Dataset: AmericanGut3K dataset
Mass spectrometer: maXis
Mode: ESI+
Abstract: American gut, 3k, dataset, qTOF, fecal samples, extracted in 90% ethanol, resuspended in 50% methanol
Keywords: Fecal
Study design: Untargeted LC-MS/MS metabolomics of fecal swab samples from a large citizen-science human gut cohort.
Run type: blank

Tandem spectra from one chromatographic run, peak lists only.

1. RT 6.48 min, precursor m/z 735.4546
mass_to_charge = [735.4484,731.4866,701.5021,690.4448,689.4550,591.4741,563.5004,560.5262,519.2144,431.2814,368.0116,245.1561,184.0698,168.1377];
int = [100.00,6.29,5.57,11.14,18.16,5.81,6.54,6.78,5.81,7.75,5.57,8.23,7.99,6.05];

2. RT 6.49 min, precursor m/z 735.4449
mass_to_charge = [735.4474,693.0775,690.4525,689.4778,561.4600,555.2926,443.7770,398.2225,339.2866,320.9851,201.0170,181.1054,144.0938,87.0451];
int = [100.00,8.06,8.53,7.82,10.42,7.11,6.87,7.11,7.11,7.11,7.35,9.00,7.58,7.35];

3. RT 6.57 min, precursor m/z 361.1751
mass_to_charge = [361.1746,359.2412,341.0124,293.1159,285.2133,265.2505,239.1536,164.0627,125.1354,93.0691];
int = [100.00,7.64,7.32,5.73,10.19,6.69,8.92,7.32,7.32,6.69];

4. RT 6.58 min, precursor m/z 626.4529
mass_to_charge = [624.0352,623.0291,622.0356,559.0184,542.0096,541.0162,540.0141,476.9977,332.9419,311.9446,308.9369,290.9292,245.9329,212.9153];
int = [32.96,100.00,10.58,10.17,6.00,6.61,5.09,7.12,7.12,6.30,5.39,7.02,5.49,5.29];

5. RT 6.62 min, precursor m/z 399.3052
mass_to_charge = [399.3087,391.7692,383.3177,374.3082,366.9942,363.2008,339.1464,320.8497,297.2952,296.2999,239.1527,222.8786,138.9046,133.9702];
int = [100.00,6.02,5.05,4.27,5.44,4.66,5.44,6.02,6.02,6.60,4.66,6.41,5.24,11.26];

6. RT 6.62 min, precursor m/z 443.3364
mass_to_charge = [443.3353,422.2201,318.8675,313.1869,312.9858,189.0235,124.0877,99.0795];
int = [100.00,4.82,5.04,4.82,5.26,7.46,6.58,6.14];

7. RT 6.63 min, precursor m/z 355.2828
mass_to_charge = [355.2795,332.3009,331.3072,331.2737,313.2946,307.2625,263.1568,184.0808,179.1011,174.1398,131.0947,105.0375,93.0393,77.0045];
int = [100.00,19.53,33.11,15.89,15.56,10.93,11.26,10.27,15.56,10.93,11.26,9.94,13.57,10.27];

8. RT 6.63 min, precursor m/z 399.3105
mass_to_charge = [399.3104,380.3019,357.0279,341.2659,334.8312,333.1103,304.9684,181.1433,168.0697,81.0309];
int = [100.00,4.66,4.40,4.14,6.99,5.70,10.36,6.99,5.96,6.99];

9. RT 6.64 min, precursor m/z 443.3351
mass_to_charge = [443.3359,441.3769,441.3011,440.3853,299.0386,281.9466,231.9914,178.0546,136.0389,129.0731,123.0549,118.0979];
int = [100.00,4.16,4.60,4.38,6.57,4.16,7.00,4.81,4.81,5.03,6.78,4.81];

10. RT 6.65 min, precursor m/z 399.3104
mass_to_charge = [399.3111,397.3135,397.2603,388.0859,379.3138,361.2056,354.8553,353.2367,304.8117,227.1722,136.0986,131.9722,128.9528,89.0571];
int = [100.00,7.57,6.37,5.76,9.70,6.67,5.76,7.28,5.15,7.28,10.30,7.28,5.45,6.67];

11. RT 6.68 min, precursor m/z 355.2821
mass_to_charge = [355.2808,353.2345,350.3118,331.3058,286.8631,213.1079,140.0914,135.0862,113.0771,107.0553,106.0833,93.0406,89.0247,77.0058];
int = [100.00,9.33,7.65,59.81,9.09,7.18,8.14,10.05,7.18,6.70,6.94,6.70,8.85,12.44];

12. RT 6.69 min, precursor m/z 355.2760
mass_to_charge = [333.3065,313.2785,312.2845,311.1700,270.6996,251.2808,245.2335,162.1404,157.0401,151.8751,131.0903,99.0629,95.0161,75.0280];
int = [37.75,79.29,41.51,64.18,37.75,52.83,37.75,49.07,86.82,60.39,100.00,43.41,62.28,45.31];

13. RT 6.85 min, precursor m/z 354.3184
mass_to_charge = [332.3015,331.3043,329.8301,268.1333,267.1892,230.1442,227.1796,201.1248,181.1161,147.0824,135.0856,132.9447,131.0845,79.0235];
int = [40.26,100.00,25.98,25.98,33.76,35.06,24.67,27.27,38.96,46.75,51.95,23.38,54.54,54.54];

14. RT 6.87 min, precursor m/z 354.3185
mass_to_charge = [354.3168,332.3065,331.2982,295.2471,291.9836,237.1841,235.1616,206.0965,181.1406,167.1113,148.0843,125.0797,99.0964,79.0239];
int = [56.25,58.35,100.00,66.65,58.35,68.75,66.65,77.10,50.00,60.40,70.85,75.00,56.25,87.50];

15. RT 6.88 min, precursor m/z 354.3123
mass_to_charge = [331.3005,315.1864,313.2937,311.8722,295.2844,247.1744,238.1244,135.1122,135.0797,131.0918,113.0780,109.1021,78.0044,77.0040];
int = [100.00,34.86,26.61,23.85,22.02,22.94,23.85,21.11,27.51,52.29,32.10,41.28,25.68,26.61];

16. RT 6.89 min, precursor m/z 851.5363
mass_to_charge = [851.5336,848.5983,847.5838,834.2787,805.5269,789.0158,700.7765,594.5782,410.7265,299.2577,285.2359,277.2357,211.0418,118.0884];
int = [100.00,10.37,10.14,7.60,19.58,7.37,8.98,7.37,8.76,7.84,9.22,12.21,8.06,7.37];

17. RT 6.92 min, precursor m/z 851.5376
mass_to_charge = [851.5308,849.4875,848.5707,847.5789,813.6865,806.5242,805.5239,749.1313,544.9820,435.2542,299.2635,285.2327,216.9807,87.0421];
int = [100.00,7.62,11.25,15.25,7.08,10.53,6.53,6.90,5.63,7.98,10.16,5.44,6.17,6.90];

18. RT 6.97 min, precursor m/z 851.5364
mass_to_charge = [851.5358,847.5867,806.5303,805.5317,685.2462,590.5803,523.4813,500.8210,486.4718,481.1016,340.2902,304.9455,292.3062,198.0933];
int = [100.00,13.81,10.42,21.13,8.45,9.30,8.45,10.42,10.14,10.14,9.30,8.45,9.30,11.83];

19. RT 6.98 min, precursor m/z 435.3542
mass_to_charge = [433.2308,337.2480,266.8323,253.1749,241.0002,227.1998,126.0577,119.0851,98.9848,89.0615,80.9500];
int = [5.37,8.06,10.06,7.72,13.09,12.41,5.70,13.76,100.00,11.41,7.05];

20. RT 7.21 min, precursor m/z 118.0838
mass_to_charge = [118.0871,118.0628,117.9586];
int = [100.00,4.97,4.06];

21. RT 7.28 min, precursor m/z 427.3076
mass_to_charge = [427.3044,411.2729,407.3521,359.0392,311.1616,302.0321,260.8332,241.0623,171.1417,171.0615,167.0752,136.1215];
int = [100.00,3.89,4.67,3.31,3.31,5.25,4.09,6.03,5.84,7.39,4.28,7.01];

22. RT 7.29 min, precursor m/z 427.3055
mass_to_charge = [427.3033,425.1748,386.7403,385.2599,367.2305,336.3297,193.1216,188.0915,82.9454];
int = [100.00,7.59,5.36,3.79,7.59,5.13,6.03,7.59,4.91];

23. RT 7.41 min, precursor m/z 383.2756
mass_to_charge = [383.2779,381.3393,338.3463,293.0903,210.0811,144.9601,83.0512];
int = [100.00,14.21,8.53,4.65,5.17,6.20,7.75];

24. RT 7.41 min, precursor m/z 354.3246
mass_to_charge = [354.3203,349.3098,338.3354,333.3163,332.3074,331.3022,314.2950,313.2901,234.1578,118.0738,117.0523,99.0613,96.0154,89.0455];
int = [45.92,15.10,11.78,9.06,15.71,100.00,19.34,21.75,9.67,8.46,9.97,9.06,8.76,8.15];

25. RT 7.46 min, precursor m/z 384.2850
mass_to_charge = [382.3312,364.1067,184.1174,87.0399];
int = [63.67,100.00,90.92,69.74];

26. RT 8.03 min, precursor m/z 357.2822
mass_to_charge = [357.2830,355.3201,355.2838,247.1678,193.1275,173.1242,163.1480,161.1362,149.1360,131.0834,123.0767,113.0758,95.0125,83.0817];
int = [100.00,18.63,14.05,19.29,10.46,13.07,9.15,12.09,9.80,9.15,9.15,10.78,10.78,9.15];

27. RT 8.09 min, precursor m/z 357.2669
mass_to_charge = [355.3160,355.2408,332.3076,219.1410,201.1668,199.1493,193.1245,161.1310,154.1184,147.1222,145.1038,119.0865,83.0835,81.0716];
int = [70.67,56.00,81.34,54.65,90.64,41.33,100.00,78.64,39.98,39.98,45.32,53.33,39.98,42.65];

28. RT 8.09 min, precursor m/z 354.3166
mass_to_charge = [354.3215,337.2043,331.3004,313.2929,309.2047,285.2796,261.1862,225.1648,191.1234,157.1063,131.0893,101.0454,93.0370,89.0407];
int = [46.02,9.20,100.00,26.66,13.01,8.89,9.52,9.52,16.19,10.79,29.52,9.20,9.20,8.89];

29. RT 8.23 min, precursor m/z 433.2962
mass_to_charge = [433.2915,431.3493,359.1986,307.2976,267.1698,228.9976,200.9911,198.9906,197.9648,190.9057,167.0644,125.1348,116.9980,98.9852];
int = [19.08,10.27,8.59,6.29,9.01,9.64,6.71,7.34,6.29,7.55,8.59,7.97,20.34,100.00];

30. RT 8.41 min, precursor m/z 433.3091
mass_to_charge = [431.3531,403.0725,379.4695,357.2337,283.0842,281.1076,267.1767,257.0972,228.9969,214.9857,198.9864,140.0766,116.9944,98.9851];
int = [7.95,3.56,4.15,3.44,6.05,4.03,10.56,3.80,3.08,4.39,4.15,3.56,17.08,100.00];

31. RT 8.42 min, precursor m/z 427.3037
mass_to_charge = [427.3027,425.4885,425.2707,404.7488,381.1524,369.1635,251.2001,233.1779,203.1074,175.1447,152.0744,151.0727,137.1336,83.0220];
int = [100.00,6.98,7.93,7.30,5.71,6.35,13.01,5.08,9.84,7.62,10.79,8.89,7.62,11.43];

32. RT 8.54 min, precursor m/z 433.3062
mass_to_charge = [433.3021,431.3558,431.2861,268.1785,267.1750,229.0025,213.0023,197.0121,195.0866,168.0781,167.0672,129.1282,116.9962,98.9844];
int = [16.15,8.94,3.36,2.79,10.29,6.29,3.29,3.36,2.72,3.72,5.29,3.36,15.30,100.00];

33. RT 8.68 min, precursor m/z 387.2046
mass_to_charge = [387.2014,385.2536,351.2454,341.1943,339.1985,322.3184,311.3152,287.1297,253.1168,223.0710,213.1633,150.0532,99.0457];
int = [100.00,17.43,5.14,12.57,7.43,7.14,6.85,6.00,13.15,8.29,4.57,8.86,6.29];

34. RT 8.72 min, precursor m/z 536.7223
mass_to_charge = [475.3006,355.0679,312.2906,299.3021,297.0807,282.8165,282.2799,281.2913,215.1426,207.0407,157.1271,156.1424,117.0911,101.0582];
int = [10.31,19.78,9.74,16.33,9.17,9.45,100.00,27.51,9.17,9.45,10.89,12.04,9.45,9.17];

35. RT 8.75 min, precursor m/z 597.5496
mass_to_charge = [594.6058,576.5796,394.3154,365.2601,355.2897,352.2935,338.2691,337.2863,319.2773,311.3130,223.2105,117.0941,115.0877,87.0435];
int = [41.09,18.36,20.30,22.23,30.93,25.61,45.42,30.44,23.19,20.30,22.23,28.50,100.00,52.67];

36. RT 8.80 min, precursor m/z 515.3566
mass_to_charge = [513.5084,512.5049,512.3745,479.3646,435.1500,401.3007,356.3680,266.2581,256.2596,160.0757,159.9630,146.9076,117.0978,98.9860];
int = [88.87,100.00,73.32,48.86,73.32,62.19,51.10,44.44,57.76,55.53,44.44,59.99,71.08,95.53];

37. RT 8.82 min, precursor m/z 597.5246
mass_to_charge = [597.5186,369.3105,365.3086,351.2937,347.2849,310.3238,292.2241,240.2354,177.1120,166.1273,133.0868,117.0925,115.0850,87.0437];
int = [100.00,12.90,12.71,14.11,7.46,10.89,6.85,7.06,6.65,6.65,11.49,11.29,13.92,30.44];

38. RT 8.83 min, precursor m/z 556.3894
mass_to_charge = [554.5594,554.4288,553.4189,540.4005,519.3035,234.1757,228.9873,180.9028,176.1427,164.0695,150.1398,124.0888,89.0615,87.0449];
int = [54.25,69.48,69.48,47.46,57.62,100.00,57.62,45.75,47.46,45.75,45.75,89.84,57.62,47.46];

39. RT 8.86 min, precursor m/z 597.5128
mass_to_charge = [597.5208,594.4716,362.2286,356.2934,355.2946,337.2917,311.3181,200.1650,137.1342,117.0898,115.0847,108.0844,87.0441,85.1003];
int = [100.00,10.81,11.08,12.71,10.81,22.97,11.62,13.24,15.67,23.24,20.28,10.81,15.67,11.35];

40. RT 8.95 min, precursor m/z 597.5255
mass_to_charge = [597.5206,594.5960,589.4470,355.2970,338.2737,337.2858,311.3099,310.3056,224.2128,116.0721,115.0890,101.1027,97.1042,87.0434];
int = [100.00,13.09,10.13,16.54,15.06,15.55,15.81,9.63,8.89,13.83,31.86,8.89,10.13,27.42];

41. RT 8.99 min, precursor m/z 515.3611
mass_to_charge = [515.3590,513.5002,513.3351,512.5098,473.0636,353.2311,297.2500,283.2632,271.2436,256.2623,177.1198,161.1370,127.1369,122.0116];
int = [100.00,10.03,10.94,20.06,7.90,7.29,7.90,10.64,7.60,7.90,16.42,9.12,9.42,9.12];

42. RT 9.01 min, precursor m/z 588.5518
mass_to_charge = [588.5531,586.0587,540.2650,363.0585,362.8190,337.2337,303.1122,283.2081,203.1755,181.9480,175.1298,162.1022,103.0401,99.0808];
int = [100.00,10.16,8.89,9.52,12.38,8.89,8.57,12.07,11.74,7.94,7.94,9.20,7.94,9.52];

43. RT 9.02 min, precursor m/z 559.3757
mass_to_charge = [559.3812,556.5387,556.4474,515.3156,349.2729,310.3040,282.2775,269.1951,234.8362,186.1199,175.1367,157.1130,117.0938,87.0432];
int = [100.00,10.77,14.09,22.38,11.88,17.96,11.88,10.22,10.50,9.12,12.43,10.77,12.43,17.68];

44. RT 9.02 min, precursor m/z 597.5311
mass_to_charge = [595.3519,579.5123,569.3383,373.3050,369.3057,357.3183,355.2932,338.2722,337.2847,310.3060,293.7117,203.1282,115.0878,87.0467];
int = [17.15,40.96,17.15,23.82,18.57,22.86,22.86,28.09,21.91,20.00,19.53,22.86,100.00,25.71];

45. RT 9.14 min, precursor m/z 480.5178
mass_to_charge = [480.5135,477.4300,433.3663,421.1988,409.2026,359.1539,299.3068,283.2832,243.1916,226.2143,151.0735,125.1332,124.0865,89.0615];
int = [100.00,9.28,14.97,8.69,8.98,10.48,9.58,10.18,8.39,13.17,9.58,14.07,8.98,9.28];

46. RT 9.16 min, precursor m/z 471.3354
mass_to_charge = [468.3099,457.3358,431.3509,425.2962,413.2304,409.3232,320.1205,243.2331,218.1148,217.1545,198.0204,161.0923,156.0948,90.0574];
int = [100.00,65.71,65.71,48.57,48.57,60.00,62.86,65.71,65.71,88.57,68.57,71.43,74.29,65.71];

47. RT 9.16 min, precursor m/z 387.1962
mass_to_charge = [387.1989,385.2631,385.2049,385.0182,339.3435,338.3366,211.1056,180.0861,175.0920,151.1463,137.1412,123.0833,109.0491,97.1008];
int = [100.00,29.27,8.23,6.10,25.00,10.67,6.71,11.58,7.93,6.10,13.11,7.01,7.01,7.32];

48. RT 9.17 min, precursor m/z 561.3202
mass_to_charge = [561.3252,559.5198,559.3802,515.3180,327.3069,311.3133,310.3098,309.3302,308.0896,299.3099,284.2975,282.2816,281.2988,117.0936];
int = [14.07,2.98,17.71,3.97,2.65,10.68,68.70,6.21,2.82,7.37,2.98,100.00,6.37,2.65];

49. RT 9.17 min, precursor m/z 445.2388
mass_to_charge = [445.2422,443.3352,443.2965,430.3514,399.2379,357.1892,341.1803,179.0738,173.1323,168.0559,147.1177,135.1024,107.9688,89.0643];
int = [97.41,100.00,36.89,8.09,16.50,7.45,11.65,7.77,10.36,7.45,10.36,7.12,8.74,10.36];

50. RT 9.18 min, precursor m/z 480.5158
mass_to_charge = [480.5166,478.4964,463.1790,432.3690,432.3419,299.3144,284.3035,283.2565,268.3016,221.1508,175.0821,167.0715,100.9923,87.0434];
int = [100.00,26.64,8.28,12.13,13.61,10.95,12.43,10.65,8.58,8.28,11.24,8.87,8.58,35.50];

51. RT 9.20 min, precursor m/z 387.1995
mass_to_charge = [387.1984,385.2911,385.2553,385.2175,356.4165,341.1939,240.0050,226.0528,225.0986,225.0351,221.8662,221.0150,178.0900,81.0676];
int = [100.00,11.67,21.13,6.04,4.63,15.89,5.43,7.85,4.83,8.85,5.03,6.64,6.64,5.23];

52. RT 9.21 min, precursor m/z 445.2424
mass_to_charge = [445.2403,443.3295,443.2115,442.3598,409.0421,399.2357,359.0215,274.9349,265.1761,226.1159,203.1761,144.0979,101.0668,82.9424];
int = [100.00,68.51,8.45,13.12,11.37,9.33,8.45,7.58,8.75,9.33,9.33,9.33,7.58,8.75];

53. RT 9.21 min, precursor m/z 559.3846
mass_to_charge = [559.3799,557.5406,556.5189,539.3445,519.3325,399.2357,307.0375,210.1131,204.1549,149.1267,121.0957,109.1151,88.0390,86.9796];
int = [100.00,6.05,6.54,6.54,5.81,6.54,5.57,5.57,6.29,5.81,5.57,9.44,5.81,7.99];

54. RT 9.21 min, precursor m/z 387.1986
mass_to_charge = [387.1960,385.2572,371.2266,370.2758,367.3325,350.0307,341.2047,339.3494,327.0083,277.2154,223.0686,193.2026,189.0890,109.0631];
int = [100.00,27.15,4.96,7.11,4.31,6.03,16.59,4.53,3.45,6.90,6.25,4.53,3.88,4.96];

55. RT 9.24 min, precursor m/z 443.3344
mass_to_charge = [443.3337,441.5251,441.3195,441.2833,440.5145,399.2620,399.2229,374.3144,371.2304,357.1896,342.1962,310.7933,285.1828,201.0525];
int = [100.00,6.08,18.98,4.81,7.59,8.36,4.81,8.36,8.61,6.08,7.85,6.33,5.57,9.11];

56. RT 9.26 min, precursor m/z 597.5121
mass_to_charge = [597.5157,595.3736,577.5857,576.5707,355.2922,337.2852,310.3275,292.2983,264.2679,237.2533,223.2063,175.1310,117.0922,87.0435];
int = [100.00,15.25,36.43,77.25,16.83,17.82,14.45,37.82,15.44,10.89,12.48,11.09,20.59,16.04];

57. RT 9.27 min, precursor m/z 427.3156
mass_to_charge = [385.1798,380.2950,355.3147,290.1833,233.1777,203.1077,193.0813,167.0732,165.1004,151.0735,149.0915,145.1023,107.0890,97.0636];
int = [29.50,30.77,30.77,41.04,50.00,38.49,41.04,100.00,38.49,52.59,41.04,48.74,46.19,39.75];

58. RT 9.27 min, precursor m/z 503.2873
mass_to_charge = [503.2814,501.3903,501.3333,476.4168,399.2315,357.2645,353.2396,350.2655,311.2934,273.2687,236.8053,218.0976,184.0486,168.0753];
int = [100.00,9.09,16.97,9.09,10.61,7.57,8.79,7.28,8.79,16.37,9.70,6.97,8.79,8.79];

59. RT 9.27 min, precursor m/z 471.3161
mass_to_charge = [449.9448,433.7538,361.1988,301.0505,285.1374,217.1656,204.1530,167.1077,155.1420];
int = [91.44,100.00,97.17,82.87,45.72,51.45,82.87,51.45,77.14];

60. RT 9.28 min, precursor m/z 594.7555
mass_to_charge = [577.5706,576.5716,337.2886,312.3033,310.3147,292.3044,264.2687,236.2386,215.1472,186.1237,175.1306,117.0902,115.0870,99.0835];
int = [64.21,100.00,20.46,16.48,42.33,67.33,21.02,16.76,29.83,23.58,34.67,30.40,28.98,19.60];

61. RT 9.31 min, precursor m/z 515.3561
mass_to_charge = [515.3515,513.5103,512.5014,470.3245,459.3781,389.8929,388.7620,357.2051,308.8386,261.2216,229.2166,177.1621,147.0790,108.0814];
int = [100.00,9.52,7.19,6.03,7.65,5.11,6.96,6.03,4.87,6.03,5.34,6.49,5.57,5.80];

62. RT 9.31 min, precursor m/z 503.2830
mass_to_charge = [503.2838,501.3887,501.3216,457.2752,445.2155,389.2600,353.2223,308.3352,285.2567,195.0983,169.0804,154.0874,150.1411,121.0166];
int = [100.00,13.50,10.35,15.23,6.61,6.61,6.32,6.32,6.61,8.91,7.76,6.61,6.61,9.48];

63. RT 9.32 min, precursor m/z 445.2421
mass_to_charge = [445.2396,443.3336,443.3032,400.1402,399.2435,399.2097,385.3486,353.2306,283.1546,278.9147,225.0281,153.0876,95.0894,80.9482];
int = [100.00,64.26,35.91,3.69,8.35,4.66,5.44,4.27,3.88,4.27,4.08,8.35,5.24,6.02];

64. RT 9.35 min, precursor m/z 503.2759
mass_to_charge = [503.2831,501.5047,501.3968,501.3385,458.2566,408.4185,369.2489,329.3156,314.9831,233.1697,217.1208,146.1386,142.0632,127.1500];
int = [100.00,11.32,14.99,10.71,7.65,9.17,6.42,8.26,6.42,8.87,6.12,9.78,12.54,6.42];

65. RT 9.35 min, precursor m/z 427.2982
mass_to_charge = [427.3029,424.4997,421.8682,410.2685,410.0191,369.1296,314.2267,227.2329,201.0967,199.1277,171.1431,137.0987,117.0905];
int = [100.00,10.42,8.33,5.55,5.90,7.29,7.64,6.60,8.33,13.20,14.93,9.72,7.98];

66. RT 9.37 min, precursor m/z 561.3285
mass_to_charge = [561.3239,559.5198,559.3813,559.2735,524.5250,457.2805,454.4506,327.3421,311.3133,310.3100,299.3122,282.2785,261.1811,132.0742];
int = [77.05,10.28,100.00,7.42,9.81,11.48,7.89,9.57,11.00,83.01,17.22,51.90,8.85,7.65];

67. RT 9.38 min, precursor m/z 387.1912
mass_to_charge = [385.3336,385.2596,385.1773,371.2187,342.1957,341.1924,339.3457,303.3061,283.2642,169.0788,140.0638,84.0820];
int = [30.77,100.00,15.38,19.66,21.37,44.43,13.68,16.24,20.51,22.21,23.93,29.05];

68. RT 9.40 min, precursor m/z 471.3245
mass_to_charge = [471.3294,469.3820,468.5336,468.4509,468.2364,462.2666,423.3313,385.1952,371.8409,337.2368,275.2701,120.0467,117.0703];
int = [100.00,6.55,5.36,7.14,6.85,9.23,7.14,9.82,14.88,8.04,6.25,7.44,6.25];

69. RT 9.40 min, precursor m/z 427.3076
mass_to_charge = [425.4973,425.2975,425.1250,424.2893,399.0568,282.9910,247.2077,207.1014,187.1795,168.0718,163.1150,124.0821,90.9768];
int = [32.28,100.00,43.57,27.43,29.04,32.28,41.96,29.04,43.57,35.49,35.49,27.43,43.57];

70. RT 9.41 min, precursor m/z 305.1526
mass_to_charge = [303.1133,249.0721,243.1587,229.1210,228.1715,203.0029,199.1751,175.0509,167.0893,162.0540,89.0614];
int = [54.05,75.68,70.26,89.16,45.95,56.74,100.00,45.95,51.34,70.26,70.26];

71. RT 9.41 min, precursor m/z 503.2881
mass_to_charge = [503.2814,501.4140,501.3364,501.2945,488.0632,486.4779,455.3045,411.2705,335.1929,285.1485,207.1538,168.0746,148.0355,133.0973];
int = [100.00,6.00,18.01,7.20,4.20,4.60,6.80,3.80,5.20,4.80,4.20,4.20,4.80,4.40];

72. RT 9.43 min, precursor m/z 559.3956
mass_to_charge = [557.4100,556.5389,556.3614,387.2930,299.1422,284.3066,283.1377,282.2833,203.1261,124.0853,123.0975,121.1004,99.0780,87.0464];
int = [47.19,100.00,56.16,32.59,34.84,46.08,34.84,35.95,50.57,33.70,40.46,34.84,41.57,80.92];

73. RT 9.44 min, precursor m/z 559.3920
mass_to_charge = [557.3731,556.4962,556.3649,515.3179,482.8045,457.2751,307.6723,302.2785,250.2513,216.0104,215.9946,124.0865,108.0844,87.0452];
int = [58.67,70.67,42.37,42.37,41.31,45.65,36.96,34.77,31.52,33.68,38.03,100.00,31.52,47.81];

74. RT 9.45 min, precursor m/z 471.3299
mass_to_charge = [471.3285,468.3921,468.2620,428.2703,427.3629,292.3046,289.8666,283.9798,223.1168,217.1764,204.1128,173.1292,151.1117,89.0599];
int = [100.00,4.63,7.53,3.91,3.91,3.47,6.08,3.47,3.76,4.49,5.36,5.21,3.62,4.78];

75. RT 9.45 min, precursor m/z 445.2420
mass_to_charge = [445.2419,443.3369,443.2925,442.9206,400.2315,399.2338,341.1940,280.2186,249.1451,247.1292,222.1415,192.1678,185.1318,133.0982];
int = [100.00,26.32,10.60,5.81,4.96,9.74,4.10,4.10,4.10,4.96,4.96,5.47,5.30,4.61];

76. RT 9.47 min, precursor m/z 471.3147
mass_to_charge = [469.3912,469.3327,468.4795,427.2818,411.2353,409.1764,367.1394,332.2969,329.0130,305.1924,304.9873,302.8971,271.1798,217.1935];
int = [36.73,100.00,63.23,65.29,42.83,40.81,40.81,40.81,53.05,36.73,32.65,36.73,32.65,38.77];

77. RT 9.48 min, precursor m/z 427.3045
mass_to_charge = [427.3054,425.4593,411.4276,381.2006,380.3092,245.1902,225.0407,205.1245,204.1083,188.9073,188.1409,165.0875,103.0414,90.9717];
int = [100.00,5.21,6.62,4.61,5.21,6.41,4.61,5.81,4.41,4.61,4.61,5.01,5.01,4.21];

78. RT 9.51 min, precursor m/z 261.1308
mass_to_charge = [261.1313,244.1244,200.0922,124.0882,83.0891];
int = [100.00,8.33,8.89,9.72,5.55];

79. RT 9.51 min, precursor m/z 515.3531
mass_to_charge = [515.3500,513.4863,513.3284,513.1925,512.5091,511.3843,454.7493,427.2464,346.2786,319.3114,262.2511,178.1111,139.0053,135.0730];
int = [100.00,8.42,6.32,8.69,15.26,6.58,6.84,7.89,6.32,6.32,7.89,7.37,7.63,7.37];

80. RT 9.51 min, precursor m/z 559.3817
mass_to_charge = [559.3818,557.3605,556.3870,538.3104,513.3780,415.2458,367.2674,363.9958,290.8359,225.0432,204.1350,124.0869,114.0525,87.0450];
int = [100.00,6.19,5.98,6.19,8.25,5.15,8.66,7.21,5.15,5.77,7.84,4.53,5.57,5.98];

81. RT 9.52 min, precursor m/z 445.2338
mass_to_charge = [443.3259,443.2494,407.2688,404.9306,399.2380,274.9276,186.0737,183.0609,177.0911,155.0062,147.1254,129.0677,125.0474,89.0665];
int = [100.00,16.94,13.55,12.99,51.98,11.29,14.12,13.55,11.29,17.51,25.99,15.82,11.29,18.64];

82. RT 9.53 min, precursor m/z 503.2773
mass_to_charge = [503.2826,501.3340,501.2875,457.2737,402.1268,399.2338,345.1109,338.3389,311.3012,296.2999,283.1734,205.1961,174.9904,119.0891];
int = [100.00,15.59,10.73,8.91,4.86,4.86,4.86,4.86,5.67,5.26,7.09,6.27,5.87,6.27];

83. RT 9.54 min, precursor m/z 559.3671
mass_to_charge = [557.5267,557.3585,556.5512,487.3159,486.3023,337.2020,334.9720,269.1796,268.2268,216.1641,124.0888,117.0878,87.0438,85.1031];
int = [64.03,92.00,68.03,68.03,60.03,62.01,96.04,68.03,72.03,58.00,82.01,68.03,100.00,58.00];

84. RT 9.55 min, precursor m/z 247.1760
mass_to_charge = [206.1420,189.1124,173.0253,165.1130,155.0625,148.0901,125.0918,124.0877];
int = [4.53,5.07,4.71,12.68,4.17,11.23,18.12,100.00];

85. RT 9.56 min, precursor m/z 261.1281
mass_to_charge = [244.1653,243.1331,121.0655];
int = [54.54,87.86,100.00];

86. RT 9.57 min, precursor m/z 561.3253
mass_to_charge = [561.3281,559.5239,559.3800,515.3073,469.3248,401.2151,327.3478,310.3121,299.3090,291.2356,283.2770,282.2767,281.2997,272.7254];
int = [100.00,12.93,86.62,5.87,5.73,5.87,5.43,22.77,9.25,6.17,4.99,33.47,4.55,4.99];

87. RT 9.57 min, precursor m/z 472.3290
mass_to_charge = [472.3358,443.2741,432.9775,298.1299,297.1609,217.0175,194.8996,184.0713];
int = [100.00,29.59,16.32,22.45,26.52,22.45,17.34,18.36];

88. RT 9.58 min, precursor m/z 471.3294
mass_to_charge = [471.3298,469.3187,469.2694,469.0189,468.5390,413.3135,411.3185,366.0616,286.0691,165.0887,152.0685,141.0917,140.9058,80.9489];
int = [100.00,4.87,4.54,3.90,9.09,4.71,4.06,3.90,4.22,4.71,3.73,3.57,3.57,5.68];

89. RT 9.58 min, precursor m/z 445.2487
mass_to_charge = [445.2434,443.3326,443.2979,443.2555,399.2325,309.1915,307.0974,283.2403,261.1288,236.9686,226.2128,197.1055,169.0506,117.0910];
int = [100.00,35.23,40.92,5.68,18.95,3.79,6.06,7.76,6.44,5.68,4.93,3.41,4.93,6.06];

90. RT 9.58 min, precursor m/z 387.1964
mass_to_charge = [387.1995,385.2863,385.2598,385.2189,341.1998,339.7749,338.3376,295.1749,225.2647,190.8998,177.1090,138.0495];
int = [100.00,15.04,10.80,9.53,12.50,6.57,5.08,3.60,4.66,4.24,5.08,6.99];

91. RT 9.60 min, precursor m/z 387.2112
mass_to_charge = [385.3394,385.2917,385.2550,385.1360,346.0659,341.1924,205.1999,201.1568,181.1266,139.0607];
int = [22.45,51.22,100.00,11.22,7.81,15.13,19.51,12.19,15.62,12.19];
